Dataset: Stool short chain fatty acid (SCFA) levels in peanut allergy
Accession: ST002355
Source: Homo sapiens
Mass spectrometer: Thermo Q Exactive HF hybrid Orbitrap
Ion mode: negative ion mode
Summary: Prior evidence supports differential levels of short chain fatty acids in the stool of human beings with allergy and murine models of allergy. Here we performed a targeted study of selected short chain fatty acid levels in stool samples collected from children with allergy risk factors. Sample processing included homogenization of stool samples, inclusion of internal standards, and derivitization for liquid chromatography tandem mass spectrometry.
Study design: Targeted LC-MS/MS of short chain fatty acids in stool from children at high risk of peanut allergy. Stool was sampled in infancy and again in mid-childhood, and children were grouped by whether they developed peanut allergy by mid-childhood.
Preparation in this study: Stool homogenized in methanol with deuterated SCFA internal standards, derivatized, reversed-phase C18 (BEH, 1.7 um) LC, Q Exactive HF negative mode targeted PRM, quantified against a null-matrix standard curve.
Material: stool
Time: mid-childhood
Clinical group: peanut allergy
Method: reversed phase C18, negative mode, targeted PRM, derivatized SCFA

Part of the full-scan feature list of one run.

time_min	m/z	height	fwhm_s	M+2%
10.12	257.0219	7.0e3	3	-
10.12	207.9841	5.4e3	3	-
10.13	229.1445	2.3e4	4	-
10.13	267.0263	1.1e4	76	-
10.13	196.9465	1.0e4	41	-
10.13	200.9191	6.6e3	1	-
10.13	259.8563	5.7e3	2	-
10.13	170.9867	1.0e4	11	-
10.13	326.0165	9.5e3	8	-
10.13	304.9176	9.3e3	5	-
10.13	443.0165	9.0e3	26	-
10.13	406.0206	8.0e3	5	-
10.13	327.1806	7.6e3	4	-
10.13	362.9702	7.0e3	3	-
10.14	224.9212	8.1e3	24	-
10.14	203.8441	6.3e3	3	-
10.14	219.0449	7.6e3	7	-
10.14	322.8871	7.3e3	4	-
10.14	325.0291	7.2e3	2	-
10.14	328.9870	6.8e3	4	-
10.14	429.0007	6.5e3	3	-
10.14	409.0307	6.4e3	2	-
10.14	301.0580	7.9e3	2	-
10.14	415.0017	7.4e3	6	-
10.14	461.0073	6.2e3	2	-
10.15	329.0067	7.6e3	3	-
10.15	477.0383	7.2e3	4	-
10.15	203.0133	7.1e3	3	-
10.15	398.9900	7.0e3	4	-
10.15	251.0512	6.6e3	2	-
10.15	154.9954	6.1e3	2	-
10.16	169.0863	8.9e3	9	-
10.16	299.1491	8.6e3	12	-
10.16	199.0011	7.4e3	7	-
10.16	379.0041	7.4e3	7	-
10.16	229.9009	6.6e3	1	-
10.16	234.9341	6.5e3	4	-
10.16	165.0549	8.7e3	9	-
10.16	397.0105	7.8e3	4	-
10.16	242.8748	7.2e3	2	-
10.16	282.9538	7.2e3	3	-
10.16	404.9808	6.6e3	3	-
10.17	423.2871	8.2e3	2	-
10.17	275.0125	5.6e3	2	-
10.17	187.0382	7.2e3	3	-
10.17	187.0183	6.9e3	4	-
10.17	309.0177	6.5e3	1	-
10.17	362.9413	5.9e3	3	-
10.17	158.8923	6.6e3	2	-
10.17	217.8538	6.3e3	2	-
10.18	302.8992	7.9e3	9	-
10.18	321.0381	7.8e3	2	-
10.18	429.0176	7.2e3	7	-
10.18	243.9469	6.8e3	2	-
10.18	224.9791	6.5e3	4	-
10.18	237.1132	1.0e4	2	-
10.18	174.9143	7.6e3	6	-
10.18	273.0007	7.1e3	4	-
10.18	436.9870	7.1e3	3	-
10.18	328.9869	6.9e3	2	-
10.19	242.0338	1.1e4	2	-
10.19	205.0867	8.8e3	6	-
10.19	352.9882	8.6e3	6	-
10.19	327.1804	7.2e3	2	-
10.19	424.0114	6.6e3	3	-
10.19	466.9977	6.6e3	2	-
10.19	242.9895	6.4e3	3	-
10.19	174.9971	8.0e3	9	-
10.19	217.0091	7.0e3	4	-
10.19	247.9238	6.5e3	2	-
10.20	292.9870	2.2e4	26	-
10.20	269.0530	1.8e4	3	-
10.20	377.0244	8.5e3	2	-
10.20	329.0433	7.4e3	7	-
10.20	224.9955	6.4e3	1	-
10.20	434.9912	6.2e3	3	-
10.20	298.8876	6.0e3	2	-
10.20	302.1764	9.8e3	2	-
10.20	393.0198	8.0e3	9	-
10.20	185.0272	7.5e3	3	-
10.21	375.0091	8.0e3	7	-
10.21	164.8947	7.6e3	7	-
10.21	203.8441	7.4e3	2	-
10.21	235.8615	1.6e4	9	-
10.21	170.9867	1.2e4	4	-
10.21	215.1287	8.8e3	17	-
10.21	273.9186	8.2e3	9	-
10.21	166.0138	7.1e3	5	-
10.21	257.0220	6.8e3	4	-
10.21	271.0377	6.7e3	4	-
10.21	229.8741	7.4e3	6	-
10.21	282.9539	6.2e3	2	-
10.21	283.9470	6.1e3	2	-
10.22	208.9840	9.3e3	12	-
10.22	217.8537	6.6e3	2	-
10.22	430.9965	6.1e3	3	-
10.22	415.0415	5.8e3	2	-
10.22	420.1571	2.2e4	2	-
10.22	248.0801	8.6e3	2	-
10.22	278.9910	8.0e3	12	-
10.22	361.0135	7.2e3	2	-
10.22	227.9666	7.2e3	2	-
10.22	234.1581	6.9e3	5	-
10.22	293.0230	6.5e3	4	-
10.22	183.0053	5.8e3	2	-
10.23	338.1918	2.0e4	3	-
10.23	245.0045	6.4e3	2	-
10.23	161.0348	2.3e4	4	-
10.23	232.9445	7.8e3	6	-
10.23	367.0600	6.7e3	2	-
10.24	335.1728	1.9e4	3	-
10.24	394.9762	7.8e3	5	-
10.24	242.9894	7.1e3	3	-
10.24	161.8933	6.9e3	9	-
10.24	475.0226	6.7e3	6	-
10.24	217.9626	1.4e4	3	-
10.24	279.9549	1.2e4	61	-
10.24	285.0370	8.8e3	4	-
10.24	291.0271	6.2e3	3	-
10.25	375.8782	7.9e3	9	-
10.25	328.9870	7.7e3	3	-
10.25	375.0288	6.0e3	2	-
10.25	262.9955	1.2e4	30	-
10.25	212.9973	9.3e3	13	-
10.25	287.9058	7.3e3	13	-
10.25	343.0203	6.4e3	3	-
10.25	234.9341	8.9e3	2	-
10.25	219.0447	8.9e3	4	-
10.25	161.9128	7.3e3	3	-
10.25	228.9634	6.5e3	9	-
10.25	154.9953	6.3e3	2	-
10.26	322.9935	7.8e3	5	-
10.26	449.1506	9.3e3	2	-
10.26	187.9413	8.1e3	5	-
10.26	163.9406	7.7e3	8	-
10.26	151.0392	6.4e3	3	-
10.26	185.0026	6.0e3	2	-
10.27	318.0926	1.3e4	3	-
10.27	192.8900	7.4e3	4	-
10.28	398.9901	8.7e3	38	-
10.28	203.0133	6.9e3	6	-
10.28	345.0383	6.4e3	2	-
10.28	200.9192	6.2e3	3	-
10.28	248.0801	9.0e3	3	-
10.28	267.9089	8.0e3	18	-
10.28	466.9978	8.0e3	4	-
10.28	247.9238	7.6e3	5	-
10.28	221.9027	6.7e3	2	-
10.28	208.0725	6.0e3	2	-
10.29	286.9763	1.8e4	11	-
10.29	235.9905	1.6e4	10	-
10.29	298.0015	1.1e4	7	-
10.29	251.0149	7.8e3	3	-
10.29	282.9539	7.4e3	7	-
10.29	429.0007	6.9e3	4	-
10.29	254.8923	6.8e3	2	-
10.29	323.1153	1.2e4	2	-
10.29	377.0446	9.0e3	22	-
10.29	245.0047	7.6e3	3	-
10.29	327.9742	7.5e3	8	-
10.29	230.9089	7.4e3	4	-
10.29	356.8310	7.3e3	18	-
10.30	291.0274	6.7e3	3	-
10.30	263.0153	6.6e3	2	-
10.30	328.9871	8.2e3	4	-
10.30	461.0072	8.0e3	8	-
10.30	287.0165	5.5e3	2	-
10.31	197.0027	1.4e4	19	-
10.31	299.1491	8.3e3	20	-
10.31	247.0200	7.8e3	7	-
10.31	187.0183	6.9e3	5	-
10.31	377.0246	6.9e3	4	-
10.31	457.0323	6.1e3	2	-
10.31	379.0041	7.3e3	4	-
10.31	362.9414	7.0e3	6	-
10.32	253.1447	1.0e4	3	-
10.32	275.0124	9.1e3	6	-
10.32	393.0198	8.4e3	4	-
10.32	393.1723	6.9e3	3	-
10.32	436.9871	6.9e3	4	-
10.32	242.8748	6.8e3	2	-
10.32	314.8744	6.6e3	3	-
10.32	468.9934	6.4e3	2	-
10.32	415.0414	6.4e3	5	-
10.32	258.9162	8.3e3	22	-
10.32	229.8742	8.1e3	15	-
10.32	322.8871	7.6e3	3	-
10.33	443.8659	7.4e3	11	-
10.33	272.8991	7.2e3	3	-
10.33	429.0173	6.8e3	4	-
10.33	365.1407	9.4e3	14	-
10.33	352.9883	6.4e3	4	-
10.34	150.9460	7.8e3	13	-
10.34	409.0308	6.4e3	3	-
10.34	243.9469	7.5e3	8	-
10.34	219.0448	7.0e3	6	-
10.35	453.0189	9.6e3	14	-
10.35	411.0103	8.8e3	22	-
10.35	313.0322	8.6e3	4	-
10.35	212.9974	8.6e3	6	-
10.35	345.0384	7.5e3	2	-
10.35	261.9190	7.1e3	1	-
10.35	361.0138	5.8e3	2	-
10.35	329.0432	7.4e3	4	-
10.35	228.9635	6.1e3	2	-
10.35	385.0140	6.8e3	2	-
10.35	217.8538	6.2e3	2	-
10.36	166.9261	1.1e4	16	-
10.36	248.9995	9.7e3	9	-
10.36	236.9990	7.8e3	7	-
10.36	377.0244	7.7e3	2	-
10.36	429.0009	6.8e3	2	-
10.36	173.1176	1.9e4	6	-
10.36	245.0048	8.1e3	4	-
10.36	154.9953	8.1e3	4	-
10.36	356.9795	7.5e3	11	-
10.37	250.0471	8.0e3	2	-
10.37	164.8947	7.8e3	2	-
10.37	187.9413	6.5e3	4	-
10.37	271.0376	6.2e3	2	-
10.37	305.0073	2.1e4	12	-
10.37	379.0804	1.1e4	3	-
10.37	322.9774	9.2e3	6	-
10.37	362.9414	7.1e3	3	-
10.37	257.0254	6.3e3	5	-
10.38	415.0416	8.2e3	2	-
10.38	461.0435	7.8e3	9	-
10.38	174.9143	7.4e3	10	-
10.38	219.0084	6.3e3	2	-
10.38	242.9895	7.8e3	4	-
10.38	259.9339	7.7e3	9	-
10.38	291.0273	7.7e3	3	-
10.38	392.9998	7.3e3	1	-
10.38	459.0478	6.6e3	4	-
10.38	230.9888	6.4e3	2	-
10.39	285.0369	8.2e3	5	-
10.39	309.0176	8.1e3	4	-
10.39	306.9865	1.0e4	7	-
10.39	415.0579	9.1e3	17	-
10.39	365.0445	8.7e3	35	-
10.39	166.0138	8.1e3	10	-
10.39	285.0010	7.8e3	17	-
10.39	151.0392	7.3e3	6	-
10.39	232.9445	7.1e3	8	-
10.40	199.1335	2.1e4	9	-
10.40	224.9956	7.9e3	4	-
10.40	361.0139	6.5e3	3	-
10.40	219.8452	8.0e3	4	-
10.40	377.0245	7.4e3	3	-
10.40	207.0047	7.0e3	4	-
10.40	293.0031	6.4e3	4	-
10.41	235.0976	1.4e4	4	-
10.41	424.0112	8.1e3	9	-
10.41	461.0073	7.6e3	5	-
10.41	327.9741	7.6e3	2	-
10.41	221.9026	7.6e3	7	-
10.41	161.9128	7.0e3	2	-
10.41	187.0183	6.8e3	2	-
10.41	311.0134	2.2e4	29	-
10.41	468.9934	6.4e3	6	-
10.42	302.8992	8.0e3	2	-
10.42	273.9186	8.0e3	5	-
10.42	230.9088	7.2e3	14	-
10.42	212.9968	7.0e3	3	-
10.42	292.0110	6.7e3	3	-
10.42	275.0124	8.9e3	11	-
10.42	174.9979	8.4e3	9	-
10.42	289.0323	7.5e3	2	-
10.42	360.9935	6.8e3	3	-
10.42	315.0640	6.4e3	3	-
10.43	283.0576	1.2e4	82	-
10.43	295.0214	1.0e4	52	-
10.43	484.2208	1.0e4	2	-
10.43	164.9281	9.3e3	8	-
10.43	477.0383	8.8e3	15	-
10.43	304.9149	8.3e3	17	-
10.43	477.0179	7.3e3	3	-
10.43	334.1210	2.0e4	3	-
10.43	345.0383	7.6e3	4	-
10.44	447.1276	1.2e4	2	-
10.45	429.0007	7.8e3	8	-
10.45	447.0085	6.6e3	3	-
10.45	282.9540	7.7e3	3	-
10.45	163.9406	7.4e3	7	-
10.45	429.0172	7.1e3	4	-
10.45	220.9841	6.4e3	4	-
10.45	375.8782	5.9e3	3	-
10.45	406.0206	5.9e3	3	-
10.46	234.9835	1.1e4	45	-
10.46	245.0048	7.5e3	4	-
10.46	466.9977	7.4e3	4	-
10.46	150.9460	7.3e3	9	-
10.46	257.0254	6.2e3	5	-
10.46	329.0894	1.3e4	3	-
10.46	425.0260	8.2e3	47	-
10.46	229.9009	7.2e3	5	-
10.46	185.0026	6.1e3	4	-
10.46	327.9741	8.3e3	3	-
10.46	215.1287	7.4e3	2	-
10.47	211.0184	8.3e3	10	-
10.47	289.0324	8.1e3	10	-
10.47	212.9973	7.9e3	4	-
10.47	449.0435	7.3e3	5	-
10.47	234.1581	7.0e3	2	-
10.47	409.0307	6.8e3	2	-
10.47	281.0419	6.4e3	2	-
10.47	407.0153	6.2e3	5	-
10.47	200.9191	5.2e3	2	-
10.47	356.8310	7.2e3	2	-
10.47	443.8657	6.2e3	2	-
10.48	417.0374	9.0e3	37	-
10.48	235.0200	7.8e3	8	-
10.48	169.0075	7.2e3	4	-
10.48	285.0369	7.2e3	4	-
10.48	393.1722	6.4e3	1	-
10.48	333.9385	8.8e3	18	-
10.49	245.0021	1.1e4	31	-
10.49	377.0446	8.7e3	2	-
10.49	243.9469	7.1e3	5	-
10.50	212.9978	8.3e3	4	-
10.50	273.9186	8.2e3	7	-
10.50	322.8870	6.5e3	3	-
10.50	362.9701	8.7e3	3	-
10.50	287.9058	7.2e3	4	-
10.50	344.9956	1.3e4	14	-
10.50	259.9339	8.9e3	6	-
10.50	306.9988	7.9e3	5	-
10.50	366.9837	6.6e3	2	-
10.50	224.9212	5.9e3	2	-
10.51	242.1761	7.8e3	12	-
10.51	461.0072	7.5e3	5	-
10.51	267.9090	7.1e3	14	-
10.51	234.9118	9.0e3	43	-
10.51	221.1182	8.7e3	2	-
10.52	216.9370	9.3e3	75	-
10.52	289.1060	8.8e3	3	-
10.52	236.9990	7.3e3	7	-
10.52	314.8743	6.7e3	3	-
10.52	235.9908	1.5e4	12	-
10.52	409.0306	6.5e3	3	-
10.53	295.0217	9.9e3	10	-
10.53	405.0006	7.9e3	3	-
10.53	429.0171	7.5e3	6	-
10.53	360.9934	7.4e3	3	-
10.53	466.9976	7.1e3	4	-
10.54	345.1347	1.1e4	2	-
10.54	322.9935	7.8e3	15	-
10.54	258.9162	7.7e3	7	-
10.54	248.0800	9.4e3	13	-
10.54	468.9934	8.6e3	5	-
10.54	248.9996	6.3e3	4	-
10.54	457.1847	2.3e4	2	-
10.54	192.9889	7.4e3	2	-
10.54	174.9962	6.0e3	3	-
10.55	220.9842	1.4e4	9	-
10.55	477.0384	9.4e3	21	-
10.55	429.0009	9.2e3	2	-
10.55	329.0433	7.4e3	2	-
10.55	299.0122	6.6e3	2	-
10.55	209.9186	6.3e3	4	-
10.55	362.1727	9.8e3	2	-
10.56	393.1722	7.4e3	4	-
10.56	257.0254	6.4e3	3	-
10.56	176.9515	6.2e3	3	-
10.56	465.0544	6.0e3	6	-
10.56	279.9549	8.4e3	7	-
10.56	237.9248	8.3e3	3	-
10.56	285.0370	8.3e3	5	-
10.56	313.0322	7.5e3	3	-
10.56	331.0386	6.9e3	2	-
10.56	217.8538	6.6e3	2	-
10.57	306.9821	9.8e3	5	-
10.57	295.0016	9.6e3	38	-
10.57	338.9883	8.2e3	5	-
10.57	329.0229	7.6e3	12	-
10.57	426.9825	7.4e3	4	-
10.57	251.0149	7.2e3	2	-
10.57	372.1761	1.4e4	4	-
10.57	195.0046	9.5e3	7	-
10.57	405.0007	9.3e3	4	-
10.57	393.0199	9.1e3	27	-
10.57	322.9976	8.2e3	4	-
10.57	485.0249	6.6e3	4	-
10.57	153.8677	6.0e3	2	-
10.58	315.0641	8.5e3	4	-
10.58	229.8743	7.7e3	3	-
10.58	459.0278	7.0e3	2	-
10.58	234.9342	6.6e3	3	-
10.58	228.9635	6.6e3	3	-
10.58	493.2248	1.0e4	3	-
10.58	216.9928	7.6e3	2	-
10.58	287.1222	7.6e3	1	-
10.59	424.0114	7.9e3	3	-
10.59	270.0888	1.3e4	3	-
10.59	299.0167	1.0e4	14	-
10.60	235.8614	1.5e4	12	-
10.60	258.9811	1.0e4	8	-
10.60	245.0046	8.7e3	13	-
10.60	329.0433	6.7e3	3	-
10.60	174.9979	1.1e4	4	-
